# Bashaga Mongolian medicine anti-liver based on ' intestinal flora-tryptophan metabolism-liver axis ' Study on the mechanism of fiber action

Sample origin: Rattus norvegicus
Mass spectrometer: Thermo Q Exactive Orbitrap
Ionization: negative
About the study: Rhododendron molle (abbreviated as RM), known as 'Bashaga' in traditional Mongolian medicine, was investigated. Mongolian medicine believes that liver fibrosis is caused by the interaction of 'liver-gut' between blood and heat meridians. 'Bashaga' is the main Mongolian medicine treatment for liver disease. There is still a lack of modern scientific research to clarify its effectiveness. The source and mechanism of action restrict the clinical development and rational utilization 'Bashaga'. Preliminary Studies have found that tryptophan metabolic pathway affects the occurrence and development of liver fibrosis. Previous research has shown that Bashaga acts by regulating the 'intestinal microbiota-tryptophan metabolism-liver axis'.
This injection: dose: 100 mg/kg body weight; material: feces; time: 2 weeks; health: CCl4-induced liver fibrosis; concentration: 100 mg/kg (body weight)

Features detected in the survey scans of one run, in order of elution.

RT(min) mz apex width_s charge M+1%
8.34 537.289 5.4e5 15 1 33
8.34 604.194 2.3e5 11 - -
8.34 606.192 2.1e5 9 - -
8.34 568.217 2.0e5 9 1 32
8.34 503.337 1.7e5 11 1 34
8.34 445.332 1.2e5 15 1 32
8.34 361.238 7.5e4 9 - -
8.34 583.336 7.2e4 9 - -
8.34 385.237 6.1e4 9 - -
8.34 506.357 5.7e4 13 - -
8.34 418.304 5.4e4 15 - -
8.34 159.886 5.3e4 74 - -
8.34 225.149 4.3e4 78 - -
8.34 188.860 3.8e4 20 - -
8.34 329.028 3.3e4 11 - -
8.34 622.439 3.1e4 30 - -
8.37 405.301 3.2e5 13 1 27
8.37 437.311 3.2e5 9 - -
8.37 561.327 3.0e5 9 - -
8.37 602.178 2.9e5 9 1 29
8.37 583.316 2.4e5 9 - -
8.37 493.301 2.4e5 11 1 22
8.37 404.301 2.3e5 6 - -
8.37 373.238 2.1e5 9 1 23
8.37 467.278 2.0e5 24 - -
8.37 601.410 1.5e5 9 - -
8.37 448.302 1.4e5 13 - -
8.37 421.293 8.4e4 9 - -
8.37 425.231 6.6e4 11 - -
8.37 468.297 4.9e4 20 - -
8.37 220.872 4.8e4 31 - -
8.37 377.271 3.7e4 30 - -
8.37 494.358 3.5e4 20 - -
8.37 247.899 3.5e4 59 - -
8.37 432.318 3.5e4 17 - -
8.41 293.212 4.1e5 17 - -
8.41 576.333 3.0e5 9 - -
8.41 524.335 1.9e5 9 - -
8.41 247.170 1.4e5 11 - -
8.41 419.280 8.5e4 22 - -
8.41 338.859 6.7e4 63 - -
8.41 265.217 5.8e4 13 - -
8.41 197.906 5.6e4 74 - -
8.41 453.264 5.1e4 15 - -
8.41 454.053 4.4e4 7 - -
8.41 297.733 4.3e4 70 - -
8.41 187.928 3.0e4 17 - -
8.44 375.254 3.0e5 11 - -
8.44 247.892 2.0e5 94 - -
8.44 526.351 1.1e5 9 - -
8.44 244.896 8.8e4 68 - -
8.44 245.903 5.5e4 52 - -
8.44 464.346 4.2e4 24 - -
8.48 471.347 4.5e5 11 1 27
8.48 207.836 1.4e5 109 - -
8.48 321.243 4.9e4 28 - -
8.48 178.842 3.3e4 15 - -
8.52 466.293 5.4e5 9 1 23
8.52 453.301 3.7e5 9 - -
8.52 331.231 1.8e5 7 - -
8.52 457.296 1.1e5 9 - -
8.52 548.338 9.7e4 9 - -
8.52 504.218 7.6e4 7 - -
8.52 430.304 6.2e4 9 - -
8.52 624.455 5.8e4 52 - -
8.52 231.943 4.4e4 56 - -
8.52 379.215 4.0e4 26 - -
8.52 871.495 3.9e4 20 - -
8.55 416.142 3.7e5 11 1 27
8.55 380.166 3.6e5 11 1 30
8.55 698.910 3.6e5 39 1 12
8.55 449.127 2.9e5 13 1 21
8.55 479.337 2.8e5 43 - -
8.55 432.137 2.3e5 15 1 19
8.55 462.079 1.9e5 11 - -
8.55 440.150 1.7e5 13 - -
8.55 463.343 1.7e5 30 - -
8.55 255.196 1.7e5 6 - -
8.55 439.285 1.6e5 9 - -
8.55 538.128 1.5e5 9 - -
8.55 536.132 1.4e5 13 - -
8.55 343.229 1.1e5 15 - -
8.55 294.215 1.0e5 9 - -
8.55 426.102 9.8e4 15 - -
8.55 532.925 9.8e4 48 - -
8.55 420.113 9.6e4 11 - -
8.55 501.321 9.2e4 15 - -
8.55 553.316 7.6e4 15 - -
8.55 179.841 7.2e4 13 - -
8.55 545.099 7.2e4 15 - -
8.55 724.909 6.6e4 50 - -
8.55 521.293 6.5e4 13 - -
8.55 655.477 6.4e4 20 - -
8.55 565.080 5.2e4 17 - -
8.55 389.921 4.6e4 76 - -
8.55 596.393 4.2e4 17 - -
8.55 476.346 4.2e4 13 - -
8.55 521.383 4.0e4 35 - -
8.55 224.803 3.9e4 24 - -
8.55 519.368 3.8e4 52 - -
8.55 247.941 3.5e4 46 - -
8.59 455.317 3.5e5 9 - -
8.59 601.410 3.5e5 11 1 57
8.59 465.156 3.0e5 11 - -
8.59 482.145 2.9e5 11 1 19
8.59 433.218 2.4e5 11 - -
8.59 543.098 1.9e5 11 - -
8.59 414.158 1.8e5 11 - -
8.59 297.229 1.8e5 9 - -
8.59 473.326 1.8e5 11 - -
8.59 442.166 1.7e5 11 - -
8.59 479.154 1.6e5 11 - -
8.59 497.093 1.6e5 11 1 35
8.59 445.174 1.6e5 13 - -
8.59 426.171 1.4e5 11 - -
8.59 655.346 1.3e5 22 1 44
8.59 438.171 1.3e5 11 - -
8.59 395.173 1.1e5 13 - -
8.59 560.088 1.1e5 13 - -
8.59 387.139 1.0e5 15 - -
8.59 337.238 9.9e4 20 - -
8.59 401.163 9.3e4 11 - -
8.59 177.844 8.8e4 13 - -
8.59 619.421 8.6e4 28 - -
8.59 459.156 8.0e4 24 - -
8.59 481.259 8.0e4 11 - -
8.59 577.078 7.5e4 13 - -
8.59 514.083 5.9e4 9 - -
8.59 609.213 5.6e4 26 - -
8.59 491.374 5.5e4 22 - -
8.59 396.160 5.1e4 17 - -
8.59 505.316 3.7e4 11 - -
8.63 281.158 3.8e5 9 - -
8.63 444.311 2.3e5 11 1 24
8.63 483.311 2.1e5 11 - -
8.63 451.343 1.8e5 13 - -
8.63 495.315 1.5e5 15 - -
8.63 461.363 1.2e5 22 - -
8.63 577.275 7.2e4 20 - -
8.63 495.368 3.5e4 15 - -
8.66 410.327 2.7e5 11 - -
8.66 285.243 2.5e5 11 - -
8.66 470.312 2.0e5 6 1 40
8.66 277.144 1.4e5 9 - -
8.66 532.181 1.1e5 13 - -
8.66 700.907 1.0e5 43 - -
8.66 329.215 7.9e4 20 - -
8.66 398.327 6.0e4 9 - -
8.66 439.216 6.0e4 9 - -
8.66 319.228 4.9e4 28 - -
8.66 489.322 4.4e4 13 - -
8.66 593.314 4.1e4 11 - -
8.66 513.323 3.4e4 9 - -
8.66 599.395 3.3e4 13 - -
8.70 401.270 1.8e5 6 - -
8.70 442.134 1.7e5 6 - -
8.70 317.269 7.9e4 6 - -
8.70 345.244 6.1e4 20 - -
8.70 361.187 4.4e4 24 - -
8.70 379.226 4.0e4 39 - -
8.70 796.535 3.6e4 17 - -
8.70 116.931 3.4e4 61 - -
8.73 475.327 3.7e5 7 1 30
8.73 401.302 9.0e4 9 - -
8.73 549.289 5.7e4 11 - -
8.73 249.892 5.6e4 28 - -
8.73 228.904 4.9e4 74 - -
8.73 549.379 4.7e4 28 - -
8.73 163.912 4.2e4 44 - -
8.73 343.893 3.1e4 28 - -
8.73 211.914 3.1e4 35 - -
8.77 128.009 5.6e5 26 - -
8.77 564.333 4.1e5 13 1 39
8.77 595.236 3.8e5 9 1 33
8.77 607.331 2.5e5 17 1 43
8.77 216.880 2.4e5 28 - -
8.77 608.188 2.2e5 9 - -
8.77 625.468 1.9e5 30 1 31
8.77 631.213 1.6e5 9 - -
8.77 578.246 1.4e5 9 - -
8.77 218.876 1.3e5 81 - -
8.77 554.346 1.3e5 9 - -
8.77 213.882 1.2e5 98 - -
8.77 622.255 1.1e5 9 - -
8.77 610.337 9.4e4 7 - -
8.77 605.264 8.3e4 13 - -
8.77 182.918 8.3e4 98 - -
8.77 572.211 8.0e4 9 - -
8.77 394.890 7.6e4 44 - -
8.77 551.395 6.4e4 94 - -
8.77 275.906 4.8e4 85 - -
8.77 409.296 4.2e4 15 - -
8.77 295.922 3.8e4 39 - -
8.77 301.033 3.0e4 11 - -
8.81 505.353 1.1e5 102 - -
8.81 226.908 9.3e4 85 - -
8.81 430.300 8.9e4 9 - -
8.81 441.301 5.1e4 11 - -
8.81 494.106 5.0e4 59 - -
8.81 535.273 4.1e4 20 - -
8.81 235.843 3.7e4 35 - -
8.81 738.506 3.2e4 30 - -
8.84 385.275 4.1e5 9 - -
8.84 243.196 3.7e5 9 1 12
8.84 235.926 1.2e5 22 - -
8.84 389.270 1.1e5 20 - -
8.84 513.289 8.6e4 15 - -
8.84 487.343 8.1e4 22 - -
8.84 463.288 4.3e4 46 - -
8.84 694.391 3.4e4 22 - -
8.88 146.922 1.3e5 109 - -
8.88 587.322 7.9e4 7 - -
8.88 487.306 3.8e4 9 - -
8.88 182.896 3.4e4 33 - -
8.88 332.174 3.3e4 17 - -
8.88 229.874 3.2e4 24 - -
8.88 171.946 3.0e4 30 - -
8.92 507.317 5.1e5 9 1 32
8.92 349.275 3.9e5 9 1 31
8.92 450.268 3.5e5 9 1 28
8.92 477.195 2.9e5 9 - -
8.92 470.312 2.0e5 11 - -
8.92 440.265 1.5e5 7 - -
8.92 525.322 1.5e5 13 1 39
8.92 524.308 8.8e4 11 - -
8.92 535.309 6.6e4 15 - -
8.92 482.359 4.9e4 9 - -
8.92 191.107 4.8e4 105 - -
8.92 163.846 4.2e4 87 - -
8.92 194.924 4.2e4 41 - -
8.92 215.001 3.7e4 37 - -
8.92 297.153 3.6e4 44 - -
8.92 379.215 3.6e4 11 - -
8.92 170.870 3.0e4 26 - -
8.95 129.935 9.6e4 41 - -
8.95 163.896 7.4e4 35 - -
8.95 305.176 6.2e4 18 - -
8.95 229.916 4.9e4 37 - -
8.95 119.906 4.4e4 33 - -
8.95 407.280 4.0e4 39 - -
8.95 462.367 3.3e4 33 - -
8.99 398.327 4.6e5 9 - -
8.99 361.275 4.5e5 11 1 24
8.99 431.316 3.2e5 11 - -
8.99 433.296 1.5e5 13 - -
8.99 343.231 1.5e5 15 1 23
8.99 312.254 1.3e5 9 - -
8.99 450.298 1.1e5 15 1 27
8.99 491.322 8.7e4 11 - -
8.99 541.317 6.4e4 15 - -
8.99 374.291 5.8e4 13 - -
8.99 387.254 5.3e4 15 - -
8.99 668.423 2.9e4 11 - -
9.03 339.254 5.5e5 9 1 19
9.03 279.233 5.3e5 13 1 20
9.03 299.095 5.2e5 9 - -
9.03 739.411 3.9e5 9 1 42
9.03 554.318 2.0e5 15 - -
9.03 480.309 1.8e5 7 - -
9.03 343.249 8.9e4 9 - -
9.03 371.243 7.8e4 7 - -
9.03 493.353 6.8e4 30 - -
9.03 225.897 6.4e4 26 - -
9.03 209.918 5.7e4 70 - -
9.03 365.236 5.6e4 13 - -
9.03 242.887 4.7e4 28 - -
9.03 567.202 4.7e4 22 - -
9.03 420.841 3.7e4 24 - -
9.03 252.916 3.5e4 26 - -
9.03 507.278 3.5e4 41 - -
9.03 290.854 3.1e4 35 - -
9.06 328.098 5.2e5 9 - -
9.06 257.212 5.1e5 9 1 18
9.06 404.280 2.1e5 9 - -
9.06 446.327 1.6e5 6 - -
9.06 215.868 1.1e5 30 - -
9.06 217.865 8.9e4 24 - -
9.06 127.869 8.0e4 30 - -
9.06 535.266 6.6e4 26 - -
9.06 411.881 6.1e4 33 - -
9.06 472.833 5.6e4 31 - -
9.06 762.533 4.0e4 39 - -
9.06 189.850 3.6e4 37 - -
9.06 435.311 3.5e4 24 - -
9.06 295.736 3.0e4 20 - -
9.10 463.379 2.3e5 20 1 33
9.10 412.343 1.7e5 9 - -
9.10 455.241 1.6e5 15 - -
9.10 580.333 1.5e5 9 - -
9.10 488.375 1.2e5 6 - -
9.10 469.332 1.1e5 9 - -
9.10 395.153 1.0e5 11 - -
9.10 234.819 8.1e4 48 - -
9.10 456.069 7.4e4 9 - -
9.10 458.067 7.1e4 6 - -
9.10 326.903 6.7e4 44 - -
9.10 553.316 6.3e4 11 - -
9.10 424.156 5.8e4 15 - -
9.10 529.352 5.5e4 15 - -
9.10 363.910 3.2e4 35 - -
9.10 485.327 3.0e4 13 - -
9.13 271.228 3.9e5 9 - -
9.13 477.358 3.2e5 11 1 25
9.13 496.375 1.3e5 9 - -
9.13 155.864 1.2e5 128 - -
9.13 353.215 9.3e4 15 - -
9.13 430.299 8.7e4 9 - -
9.13 410.252 6.9e4 11 - -
9.13 473.362 4.9e4 11 - -
9.13 442.190 4.9e4 15 - -
9.13 201.858 3.2e4 17 - -
9.13 177.091 3.0e4 35 - -
9.17 460.101 3.3e5 9 - -
9.17 462.098 2.8e5 9 - -
9.17 298.239 2.1e5 11 - -
9.17 425.127 1.9e5 9 - -
9.17 153.867 1.5e5 111 - -
9.17 447.190 1.2e5 7 - -
9.17 331.231 1.2e5 22 - -
9.17 347.259 1.1e5 15 - -
9.17 179.841 7.4e4 11 - -
9.17 500.111 6.9e4 19 - -
9.17 148.969 4.6e4 35 - -
9.17 152.886 4.0e4 9 - -
9.17 180.839 3.1e4 20 - -
9.17 479.283 3.0e4 33 - -
9.17 316.948 2.9e4 17 - -
9.21 421.296 5.3e5 9 1 26
9.21 375.290 5.1e5 9 - -
9.21 399.286 3.4e5 9 1 23
9.21 536.132 3.2e5 9 - -
9.21 538.128 2.8e5 9 - -
9.21 416.276 2.5e5 9 - -
9.21 494.189 2.4e5 9 - -
9.21 353.281 1.7e5 9 - -
9.21 589.208 1.2e5 9 - -
9.21 601.410 1.2e5 7 - -
9.21 116.923 5.0e4 26 - -
9.21 120.895 3.3e4 15 - -
9.21 267.928 3.2e4 22 - -
9.21 145.930 3.1e4 28 - -
9.24 459.348 3.7e5 13 1 30
9.24 295.228 2.4e5 19 - -
9.24 459.312 2.0e5 11 - -
9.24 457.332 1.6e5 13 1 45
9.24 323.259 8.5e4 19 - -
9.24 435.348 6.7e4 9 - -
9.24 148.918 5.9e4 91 - -
9.24 520.212 3.4e4 13 - -
9.28 337.200 2.7e5 9 - -
9.28 519.053 4.3e4 13 - -
9.31 476.278 3.2e5 17 1 30
9.31 461.327 2.6e5 9 1 37
9.31 451.142 1.8e5 13 - -
9.31 517.056 1.3e5 15 - -
9.31 554.318 9.3e4 13 - -
9.31 515.060 6.9e4 15 - -
9.31 492.109 5.5e4 91 - -
9.35 434.152 5.7e5 11 1 29
9.35 621.507 5.3e5 6 - -
9.35 467.172 5.2e5 11 - -
9.35 701.450 4.9e5 6 - -
9.35 652.435 4.2e5 6 - -
9.35 447.189 3.8e5 11 - -
9.35 464.093 3.7e5 9 - -
9.35 428.187 3.3e5 13 1 26
9.35 580.333 3.2e5 11 - -
9.35 335.236 2.9e5 6 - -
9.35 440.187 2.9e5 11 1 45
9.35 499.109 2.6e5 11 - -
9.35 737.414 2.6e5 9 1 62
9.35 442.295 2.5e5 9 - -
9.35 467.157 2.4e5 13 - -
9.35 118.926 2.3e5 106 - -
9.35 416.173 2.0e5 13 - -
9.35 689.493 2.0e5 6 - -
9.35 568.362 1.9e5 9 - -
9.35 442.165 1.8e5 13 - -
9.35 488.334 1.6e5 11 - -
9.35 449.185 1.6e5 11 - -
9.35 428.117 1.5e5 11 - -
9.35 443.300 1.3e5 11 - -
9.35 403.179 1.2e5 13 - -
9.35 469.171 1.2e5 15 - -
9.35 722.433 1.2e5 15 - -
9.35 515.176 1.1e5 6 - -
9.35 422.128 9.3e4 13 - -
9.35 177.844 7.6e4 11 - -
9.35 537.289 4.3e4 17 - -
9.35 219.946 4.3e4 82 - -
9.35 606.445 3.5e4 13 - -
9.38 116.920 5.3e5 45 - -
9.38 433.296 2.5e5 11 1 31
9.38 443.316 1.8e5 11 - -
9.38 491.338 1.3e5 13 - -
9.38 531.375 1.3e5 11 - -
9.38 553.315 1.1e5 9 - -
9.38 328.052 7.7e4 19 - -
9.38 425.204 7.6e4 9 - -
9.38 509.384 6.0e4 34 - -
